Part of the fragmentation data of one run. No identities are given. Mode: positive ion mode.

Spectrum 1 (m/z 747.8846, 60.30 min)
Ion m/z        Rel. Int. %
=============================
157.122        12
159.117        2
159.138        3
161.133        3
168.078        12
173.133        2
175.133        33
176.136        4
184.073        100
185.077        6
187.075        3
227.200        6
233.175        15
234.178        2
291.215        3
299.062        2
307.263        3
313.273        3
327.289        3
413.267        3
549.312        3
563.505        2

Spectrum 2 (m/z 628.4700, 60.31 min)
Ion m/z        Rel. Int. %
=============================
133.086        3
147.102        2
149.023        22
150.027        2
157.122        10
159.138        2
167.034        2
175.133        24
176.136        2
227.201        100
228.204        16
233.175        10
283.262        2
285.009        2
291.216        2
313.272        4
314.276        2
327.289        4
339.289        2
355.069        2
447.291        2
621.419        2

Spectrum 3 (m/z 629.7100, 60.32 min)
Ion m/z        Rel. Int. %
=============================
133.086        3
149.023        16
157.122        13
158.126        1
159.138        1
167.034        2
173.118        3
175.133        31
176.136        3
201.163        1
227.200        100
228.204        18
233.175        14
291.217        2
299.061        1
309.226        4
313.275        3
327.288        2
349.257        1
355.070        3
413.266        1
505.338        1

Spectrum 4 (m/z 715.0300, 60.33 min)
Ion m/z        Rel. Int. %
=============================
149.023        16
157.122        25
159.138        6
161.133        3
173.118        3
175.133        67
176.136        7
187.075        8
227.200        100
228.204        5
233.175        29
283.263        5
291.216        7
309.226        3
367.268        5
385.294        7
479.233        6
563.374        3
583.428        3
605.376        18
679.459        3
712.642        5

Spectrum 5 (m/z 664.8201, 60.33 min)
Ion m/z        Rel. Int. %
=============================
149.023        8
157.122        29
175.133        76
177.164        17
227.200        22
233.174        27
259.242        37
261.257        8
278.285        8
306.280        10
359.028        27
363.289        48
383.142        11
439.202        38
440.207        13
495.266        100
496.269        44
497.274        12
551.331        18
552.333        9
555.399        11
649.520        12

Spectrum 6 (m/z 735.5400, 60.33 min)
Ion m/z        Rel. Int. %
=============================
157.122        19
159.137        4
167.034        6
174.992        13
175.133        49
176.136        6
184.073        100
185.077        7
227.200        25
233.174        23
250.999        6
255.232        10
313.273        5
335.199        3
341.304        4
479.235        4
549.314        5
551.506        5
605.375        32
606.379        18
607.384        4
661.439        5

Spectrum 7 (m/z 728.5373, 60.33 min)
Ion m/z        Rel. Int. %
=============================
157.122        36
159.138        11
167.034        17
175.133        100
176.136        10
184.073        14
225.043        6
225.092        6
227.200        9
233.174        53
234.178        7
251.107        6
251.184        6
255.232        10
291.216        13
299.062        8
307.264        7
309.226        6
474.419        12
475.419        7
557.412        7
726.658        9

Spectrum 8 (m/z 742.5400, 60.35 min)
Ion m/z        Rel. Int. %
=============================
157.122        39
159.138        10
167.055        13
168.078        35
175.133        100
184.073        29
225.043        15
227.200        39
233.175        45
239.095        12
283.263        27
285.009        22
299.061        58
300.062        16
301.060        11
301.140        14
309.279        24
344.977        13
355.070        13
359.028        24
413.267        44
414.269        11

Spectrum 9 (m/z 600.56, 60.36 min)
Ion m/z        Rel. Int. %
=============================
135.117        5
137.133        8
151.148        5
157.122        6
165.164        4
175.133        16
219.210        3
233.175        7
299.258        4
311.258        5
313.273        62
314.277        16
325.273        24
326.277        7
327.289        100
328.292        29
329.294        5
563.503        23
564.507        16
565.519        52
566.522        26
567.525        5

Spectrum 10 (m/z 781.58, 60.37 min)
Ion m/z        Rel. Int. %
=============================
167.034        10
175.133        100
176.136        10
184.073        14
227.200        39
228.204        8
233.175        41
234.178        7
255.232        19
291.216        9
299.061        8
301.141        9
307.262        9
309.227        7
367.268        7
393.297        76
413.266        45
505.333        10
563.376        9
621.419        12
679.462        8
737.502        11

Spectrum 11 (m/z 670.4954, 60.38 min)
Ion m/z        Rel. Int. %
=============================
149.023        27
149.133        12
151.148        22
157.122        13
163.148        11
165.164        26
175.133        32
177.164        11
179.179        21
191.179        16
205.195        34
227.200        78
233.175        16
261.258        62
262.261        15
363.289        100
364.292        31
501.348        19
557.412        55
558.416        23
651.534        17
652.541        9

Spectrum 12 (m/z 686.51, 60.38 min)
Ion m/z        Rel. Int. %
=============================
149.023        30
149.132        12
151.148        20
157.122        12
163.148        10
165.164        24
175.133        27
177.164        15
179.179        19
191.179        13
205.195        38
233.174        11
259.242        13
261.257        76
262.261        19
363.289        100
364.292        26
557.412        46
558.415        16
613.472        8
651.534        20
652.535        10

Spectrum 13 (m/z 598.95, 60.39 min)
Ion m/z        Rel. Int. %
=============================
135.117        6
137.133        9
149.023        5
151.148        6
157.122        8
165.164        3
175.133        19
219.211        4
233.175        7
255.232        5
299.258        4
311.258        8
313.273        69
314.277        9
325.273        32
326.276        8
327.289        100
328.292        17
339.289        4
563.503        30
564.507        14
565.519        59

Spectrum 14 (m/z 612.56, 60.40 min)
Ion m/z        Rel. Int. %
=============================
133.086        10
135.117        12
157.122        26
175.133        62
227.200        100
228.204        10
233.175        30
285.009        23
299.061        12
313.273        57
314.276        12
325.273        44
327.289        72
328.293        11
339.289        35
354.336        28
355.070        18
355.343        10
575.502        12
577.519        38
578.523        16
579.532        15

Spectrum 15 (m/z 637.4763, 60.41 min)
Ion m/z        Rel. Int. %
=============================
133.086        8
149.023        24
157.122        41
159.138        10
171.102        7
175.133        100
176.136        11
215.163        5
227.200        6
231.159        5
233.175        51
234.178        8
251.185        7
291.216        10
309.227        7
311.294        7
367.269        8
389.251        10
447.293        11
505.333        10
563.375        11
621.418        12

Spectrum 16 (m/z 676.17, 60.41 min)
Ion m/z        Rel. Int. %
=============================
149.023        25
149.132        5
157.122        44
158.126        5
159.138        9
173.117        5
175.133        100
176.136        11
197.081        23
225.042        5
227.201        18
228.204        10
233.175        43
234.179        7
247.205        5
251.184        5
291.215        9
309.227        7
349.259        5
367.268        6
563.376        6
621.416        5

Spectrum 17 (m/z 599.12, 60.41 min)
Ion m/z        Rel. Int. %
=============================
135.117        6
137.132        11
149.023        7
151.148        6
157.122        11
165.164        4
175.133        24
219.211        4
233.175        10
255.232        6
311.258        8
313.273        82
314.277        15
325.273        35
326.277        9
327.289        100
328.292        21
339.289        5
563.503        35
564.507        14
565.519        80
566.523        17

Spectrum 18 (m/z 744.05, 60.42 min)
Ion m/z        Rel. Int. %
=============================
157.122        39
159.138        9
162.022        8
167.056        9
168.078        47
175.133        100
176.136        10
184.073        91
225.043        11
227.201        39
233.175        39
285.009        15
291.217        10
299.062        35
300.062        13
301.061        9
301.141        9
355.069        12
359.027        15
360.028        9
413.266        38
414.270        14

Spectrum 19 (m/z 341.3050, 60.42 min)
Ion m/z        Rel. Int. %
=============================
55.055         17
57.034         18
57.071         100
59.050         13
67.055         22
69.071         49
71.086         85
81.070         38
83.086         49
85.102         47
87.045         24
89.060         18
95.086         50
97.102         43
98.985         15
107.086        14
109.102        28
111.117        14
121.101        15
123.117        14
135.117        12
341.306        11

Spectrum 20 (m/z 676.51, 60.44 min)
Ion m/z        Rel. Int. %
=============================
149.023        21
157.122        47
159.138        9
173.117        4
175.133        100
176.136        9
197.081        22
215.163        3
225.042        3
227.200        9
228.204        3
233.175        46
234.179        5
251.186        5
278.285        3
291.218        5
307.261        4
309.227        5
367.269        5
447.291        3
505.333        3
621.416        8

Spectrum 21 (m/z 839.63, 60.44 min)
Ion m/z        Rel. Int. %
=============================
175.133        74
176.136        7
177.111        7
184.073        100
185.077        9
191.143        22
225.043        14
227.200        67
233.174        32
239.095        7
285.008        9
291.216        9
299.061        21
300.062        8
307.263        15
355.070        11
359.027        11
413.268        7
449.389        34
621.415        8
633.405        7
691.527        13

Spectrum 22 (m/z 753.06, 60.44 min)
Ion m/z        Rel. Int. %
=============================
157.122        40
159.138        8
173.117        6
175.133        100
176.136        7
184.073        7
187.075        7
199.169        6
225.042        8
227.200        70
228.204        10
233.174        48
234.178        6
251.185        8
285.009        7
291.216        10
299.061        8
307.263        7
309.227        8
367.269        7
413.266        6
505.334        5

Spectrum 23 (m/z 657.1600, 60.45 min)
Ion m/z        Rel. Int. %
=============================
149.023        10
157.122        42
159.138        10
173.117        5
175.133        100
176.136        9
225.042        6
227.200        75
228.204        12
233.175        40
234.178        6
251.185        7
291.217        9
294.279        5
299.061        5
309.227        7
355.321        7
367.268        8
425.309        5
505.335        6
563.377        5
621.417        6

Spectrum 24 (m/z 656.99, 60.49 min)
Ion m/z        Rel. Int. %
=============================
149.023        11
157.122        45
159.138        9
173.117        6
175.133        100
176.136        9
225.042        5
227.200        76
228.203        10
233.175        42
234.177        5
251.185        5
291.216        11
294.279        5
309.227        7
367.268        7
389.253        7
425.311        5
447.291        5
505.333        9
563.377        7
621.420        8

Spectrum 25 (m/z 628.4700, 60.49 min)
Ion m/z        Rel. Int. %
=============================
173.117        2
173.133        2
175.133        23
176.136        3
187.148        2
201.164        4
227.200        100
228.204        17
233.174        11
234.178        2
267.210        3
283.263        3
285.009        3
285.221        3
291.216        2
309.228        3
313.273        3
327.289        3
355.069        3
447.292        2
505.331        2
591.533        2

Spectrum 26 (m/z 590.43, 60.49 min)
Ion m/z        Rel. Int. %
=============================
174.072        8
175.133        100
176.136        13
227.200        10
233.174        46
278.284        13
290.284        18
294.278        5
299.258        11
300.261        12
304.299        10
310.310        9
313.274        16
314.276        18
315.279        8
321.168        14
328.292        14
367.268        9
413.264        21
552.507        15
553.509        50
554.514        11

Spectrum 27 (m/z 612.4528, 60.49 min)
Ion m/z        Rel. Int. %
=============================
133.086        7
135.117        11
149.023        9
157.122        21
175.133        54
227.200        100
228.204        13
233.174        20
285.009        15
313.273        39
325.273        44
326.276        10
327.289        59
328.291        9
339.289        23
354.337        24
355.069        12
355.341        9
575.507        9
577.518        44
578.521        20
579.532        12

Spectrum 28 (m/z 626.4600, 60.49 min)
Ion m/z        Rel. Int. %
=============================
131.086        3
135.117        3
145.101        3
149.023        21
157.122        13
173.133        3
175.133        27
187.148        3
201.164        5
227.200        100
233.174        11
267.211        6
283.264        4
285.221        5
291.217        3
313.274        8
327.289        4
339.289        3
447.291        3
505.335        3
563.377        2
621.417        3

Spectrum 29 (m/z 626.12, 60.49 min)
Ion m/z        Rel. Int. %
=============================
131.086        4
133.086        4
133.101        3
135.117        4
145.101        4
149.023        27
157.122        15
159.138        4
167.034        4
173.132        3
175.133        36
187.148        4
201.163        7
227.200        100
233.175        14
255.232        3
267.211        7
283.263        4
285.221        5
291.217        3
313.274        9
327.289        6

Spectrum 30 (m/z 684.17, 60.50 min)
Ion m/z        Rel. Int. %
=============================
149.023        40
149.133        11
151.148        17
157.122        32
163.147        9
165.164        16
175.133        66
177.163        19
179.179        15
191.179        11
205.195        31
227.200        9
233.175        32
259.241        27
261.257        70
299.061        8
359.028        19
363.289        100
496.268        11
557.412        51
613.475        10
651.535        22

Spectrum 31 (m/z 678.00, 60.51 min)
Ion m/z        Rel. Int. %
=============================
149.023        18
157.122        38
159.138        8
171.138        6
175.133        100
176.136        11
197.081        7
227.200        16
233.175        41
251.184        6
278.284        9
288.289        7
291.215        6
299.061        6
439.203        16
447.292        7
495.266        96
505.335        9
551.329        47
563.374        7
607.388        13
621.420        10

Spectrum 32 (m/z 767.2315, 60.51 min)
Ion m/z        Rel. Int. %
=============================
159.117        7
159.138        10
161.132        8
163.148        7
167.034        31
171.138        7
173.060        7
175.133        100
176.137        11
184.073        7
185.081        22
199.169        15
227.200        25
233.175        47
234.178        7
247.205        6
255.232        7
291.217        8
299.061        8
307.262        10
309.227        6
309.278        7

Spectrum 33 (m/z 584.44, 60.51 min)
Ion m/z        Rel. Int. %
=============================
123.117        19
137.132        10
149.023        6
151.148        5
157.122        4
175.133        12
227.200        100
228.204        17
233.175        4
299.258        25
311.257        6
313.273        79
314.277        7
325.273        4
326.306        24
327.287        45
328.291        6
549.487        8
551.503        88
564.576        4
565.514        14
566.520        7

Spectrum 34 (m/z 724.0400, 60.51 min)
Ion m/z        Rel. Int. %
=============================
157.122        46
159.138        10
171.138        9
175.133        100
176.136        13
184.074        12
199.169        15
227.200        20
233.175        50
234.178        7
291.214        10
309.228        7
367.270        9
389.250        11
447.293        16
474.417        19
486.417        10
495.266        13
505.334        13
563.377        12
621.416        13
679.462        12

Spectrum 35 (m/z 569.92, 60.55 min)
Ion m/z        Rel. Int. %
=============================
123.117        15
137.133        8
149.023        14
151.148        7
157.122        15
175.133        25
227.200        51
228.204        10
233.175        8
299.258        31
300.261        6
312.289        100
313.274        32
313.293        9
314.273        8
327.288        19
328.292        5
330.336        5
422.802        6
550.558        14
551.497        21
552.504        12

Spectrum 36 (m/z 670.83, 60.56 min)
Ion m/z        Rel. Int. %
=============================
149.023        28
149.132        15
151.148        25
157.123        12
163.148        11
165.164        28
175.133        30
177.164        11
179.180        20
191.180        17
205.195        34
227.201        85
233.174        17
261.257        69
262.261        18
363.289        100
364.292        28
501.348        16
557.412        51
558.415        21
651.535        17
652.539        14

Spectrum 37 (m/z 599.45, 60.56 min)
Ion m/z        Rel. Int. %
=============================
135.117        7
137.132        14
149.023        4
151.148        8
157.122        11
165.164        6
175.133        27
227.200        6
233.175        9
255.232        6
299.257        4
311.259        6
313.273        96
314.277        23
325.273        32
326.277        12
327.289        87
328.292        17
563.503        44
564.506        22
565.519        100
566.522        39

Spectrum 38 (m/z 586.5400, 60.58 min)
Ion m/z        Rel. Int. %
=============================
123.117        16
125.133        5
137.132        10
151.148        7
157.122        5
165.164        4
175.133        11
221.226        3
227.200        47
228.204        11
257.247        4
299.257        42
300.261        8
313.273        72
314.276        19
315.280        3
327.289        42
328.292        10
551.503        100
552.507        43
553.510        9
566.521        3

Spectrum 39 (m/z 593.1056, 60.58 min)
Ion m/z        Rel. Int. %
=============================
123.117        21
133.086        14
135.117        15
149.023        26
157.122        44
175.133        100
233.174        38
239.095        22
280.263        40
285.009        74
286.010        15
294.279        64
299.062        42
310.310        17
313.273        35
325.273        52
327.289        36
338.305        28
339.287        15
355.069        31
577.517        35
591.496        16

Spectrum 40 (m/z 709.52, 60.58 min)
Ion m/z        Rel. Int. %
=============================
149.023        15
157.122        38
158.126        5
159.138        9
173.117        6
175.133        100
176.136        13
184.073        11
199.169        5
227.200        60
228.204        12
233.175        45
234.178        7
251.185        6
291.215        12
307.262        5
349.257        5
367.268        5
460.402        9
541.380        6
597.442        23
598.445        12

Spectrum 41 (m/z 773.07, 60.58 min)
Ion m/z        Rel. Int. %
=============================
168.078        3
173.117        2
175.133        32
176.136        3
184.073        100
185.077        2
191.143        3
225.042        3
233.175        14
234.178        2
255.231        2
291.216        3
299.061        3
301.140        4
307.262        3
309.227        2
367.268        2
383.205        5
413.266        17
414.270        5
563.378        2
621.417        2

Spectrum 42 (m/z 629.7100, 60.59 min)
Ion m/z        Rel. Int. %
=============================
131.086        2
133.086        3
133.102        2
145.101        3
149.023        14
157.122        12
159.117        2
159.138        2
175.133        28
201.164        2
227.200        100
228.204        19
233.175        11
251.184        2
267.210        2
309.227        2
327.289        2
389.252        2
413.265        3
447.292        2
563.375        2
621.418        2

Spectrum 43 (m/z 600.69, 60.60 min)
Ion m/z        Rel. Int. %
=============================
125.133        5
135.117        6
137.133        13
149.024        7
151.148        9
157.122        14
165.164        5
175.133        26
233.175        9
255.232        10
299.259        5
313.273        100
314.277        27
325.273        28
326.276        12
327.289        78
328.292        20
563.503        38
564.507        25
565.518        93
566.522        40
567.525        10

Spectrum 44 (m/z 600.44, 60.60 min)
Ion m/z        Rel. Int. %
=============================
135.117        4
137.133        15
149.023        7
151.148        8
157.122        9
165.164        6
175.133        20
233.175        8
255.231        6
257.248        4
299.257        4
313.273        100
314.277        24
325.273        32
326.276        10
327.289        79
328.292        19
563.503        42
564.506        23
565.518        89
566.522        41
567.526        8

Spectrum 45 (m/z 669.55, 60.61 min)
Ion m/z        Rel. Int. %
=============================
149.133        15
151.148        22
157.122        16
163.148        12
165.164        25
175.133        41
177.164        15
179.179        20
191.179        15
205.195        31
233.174        19
259.242        9
261.257        70
262.261        17
359.029        10
363.289        100
364.293        27
501.349        12
557.412        40
558.415        18
651.533        22
652.538        12

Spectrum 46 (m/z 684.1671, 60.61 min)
Ion m/z        Rel. Int. %
=============================
149.023        36
149.133        10
151.148        17
157.122        26
163.148        9
165.164        19
175.133        61
176.136        8
177.164        14
179.179        15
191.179        10
205.195        28
227.200        9
233.175        24
259.242        22
261.257        68
291.216        8
359.028        18
363.289        100
557.411        33
613.472        8
651.535        21

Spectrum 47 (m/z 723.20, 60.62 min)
Ion m/z        Rel. Int. %
=============================
157.122        41
159.138        9
171.138        6
173.118        6
175.133        100
176.136        11
184.073        44
199.169        13
225.043        9
227.200        21
233.175        47
251.185        6
285.009        6
291.217        7
299.061        11
309.226        6
349.258        6
355.069        6
367.271        7
474.415        10
486.412        6
495.266        16

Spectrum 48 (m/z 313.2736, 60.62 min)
Ion m/z        Rel. Int. %
=============================
55.055         16
57.034         17
57.071         100
67.055         13
69.071         37
71.086         76
81.071         38
83.086         40
85.102         41
87.045         13
89.060         35
91.055         65
93.070         11
95.086         45
97.102         29
109.101        25
116.053        11
121.065        24
130.159        14
149.023        26
225.043        15
313.275        14

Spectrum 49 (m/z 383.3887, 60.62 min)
Ion m/z        Rel. Int. %
=============================
55.055         11
57.071         100
59.050         17
67.055         8
69.071         27
71.086         91
81.071         16
83.086         27
85.102         44
87.045         12
89.060         22
95.086         19
97.102         17
101.060        8
103.076        14
109.101        12
111.117        7
117.091        7
121.101        9
123.117        7
135.117        10
149.133        8

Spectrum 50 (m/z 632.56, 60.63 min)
Ion m/z        Rel. Int. %
=============================
131.086        22
133.086        11
133.101        14
145.101        22
147.117        11
149.023        27
157.122        43
159.117        16
161.133        11
169.101        11
171.117        14
173.132        19
175.133        100
175.148        13
176.136        12
185.133        15
187.148        19
201.164        32
211.148        11
233.175        42
267.210        24
285.221        15

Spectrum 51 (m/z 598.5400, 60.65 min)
Ion m/z        Rel. Int. %
=============================
135.117        5
137.132        15
149.023        5
151.148        10
157.122        10
165.164        5
175.133        24
227.200        6
233.175        9
255.231        8
299.259        5
311.258        7
313.273        100
314.277        15
325.273        58
326.276        15
327.289        64
328.293        5
561.484        5
563.503        72
564.506        36
565.518        72

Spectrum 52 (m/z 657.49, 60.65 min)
Ion m/z        Rel. Int. %
=============================
147.117        7
149.024        10
157.101        7
157.122        43
159.138        9
171.117        6
173.117        6
173.133        7
175.133        100
176.136        10
227.200        87
228.204        18
233.175        48
234.178        7
251.183        7
291.216        11
309.225        6
367.267        10
389.251        7
447.292        7
563.376        7
621.420        10

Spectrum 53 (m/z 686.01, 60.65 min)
Ion m/z        Rel. Int. %
=============================
149.023        49
149.133        12
151.148        27
157.122        20
163.148        11
165.164        26
175.133        45
177.164        16
179.179        20
191.179        13
205.195        32
233.175        20
259.241        14
261.257        85
262.261        14
359.028        13
363.289        100
364.293        28
557.412        25
558.416        10
651.532        21
652.538        11

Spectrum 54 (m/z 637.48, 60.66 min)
Ion m/z        Rel. Int. %
=============================
133.086        9
135.117        7
149.023        26
149.133        6
157.122        38
159.138        7
175.133        100
176.136        9
227.200        8
233.174        44
251.184        7
291.214        10
309.227        7
311.294        5
327.288        8
389.250        7
439.149        6
447.293        8
505.332        9
563.377        8
565.291        10
621.418        7

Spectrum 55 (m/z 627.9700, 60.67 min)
Ion m/z        Rel. Int. %
=============================
133.086        2
147.102        2
149.023        18
157.122        11
159.138        2
167.034        2
175.133        22
176.137        3
227.200        100
228.204        13
233.175        8
283.262        2
291.217        2
294.279        3
309.227        2
313.273        2
327.289        3
339.289        3
355.070        2
447.290        2
591.536        3
621.424        2

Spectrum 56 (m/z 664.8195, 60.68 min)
Ion m/z        Rel. Int. %
=============================
149.024        9
157.122        30
159.138        8
175.133        70
177.164        8
225.043        7
227.200        26
233.174        27
259.242        19
291.216        7
294.279        11
359.028        26
361.274        7
363.289        20
383.141        10
439.203        41
440.206        17
495.266        100
496.269        45
497.273        8
551.331        17
552.334        11

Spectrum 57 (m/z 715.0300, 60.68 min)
Ion m/z        Rel. Int. %
=============================
149.023        18
157.122        30
159.138        7
175.133        71
176.137        7
187.075        8
227.200        100
228.204        5
233.174        33
234.177        5
251.185        4
283.264        10
291.215        6
309.226        5
363.287        4
367.268        6
447.292        5
505.336        4
563.376        5
605.373        8
621.416        4
679.456        5

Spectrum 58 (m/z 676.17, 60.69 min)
Ion m/z        Rel. Int. %
=============================
149.023        28
150.027        6
157.122        41
158.126        8
159.138        9
173.117        6
175.133        100
176.136        11
227.200        18
228.204        12
233.174        45
234.177        6
251.184        6
255.268        7
291.218        7
309.227        7
367.108        6
367.268        7
387.287        6
423.169        6
447.291        6
505.334        6

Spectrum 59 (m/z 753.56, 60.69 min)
Ion m/z        Rel. Int. %
=============================
157.122        36
159.138        7
175.133        100
176.136        10
187.075        6
199.169        6
215.164        5
225.043        7
227.200        65
228.204        11
233.175        48
234.177        6
251.185        6
285.010        6
291.216        11
299.061        7
309.225        7
367.267        6
389.251        5
447.292        5
621.417        5
737.502        6

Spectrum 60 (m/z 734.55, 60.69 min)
Ion m/z        Rel. Int. %
=============================
157.122        24
158.126        4
159.138        6
167.034        4
168.078        5
174.992        12
175.133        63
176.136        5
184.073        100
185.077        4
227.200        22
233.174        30
234.177        4
251.000        5
251.186        4
255.232        9
283.262        5
291.216        7
309.225        5
549.311        4
605.375        18
606.379        8

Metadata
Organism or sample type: Theonella swinhoei
Acquired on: Q Exactive
Preparation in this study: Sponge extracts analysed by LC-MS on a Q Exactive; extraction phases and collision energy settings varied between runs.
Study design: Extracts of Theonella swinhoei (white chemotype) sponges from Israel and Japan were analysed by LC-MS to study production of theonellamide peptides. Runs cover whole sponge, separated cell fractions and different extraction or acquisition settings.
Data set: Theonella swinhoei (white chemotype)
Repository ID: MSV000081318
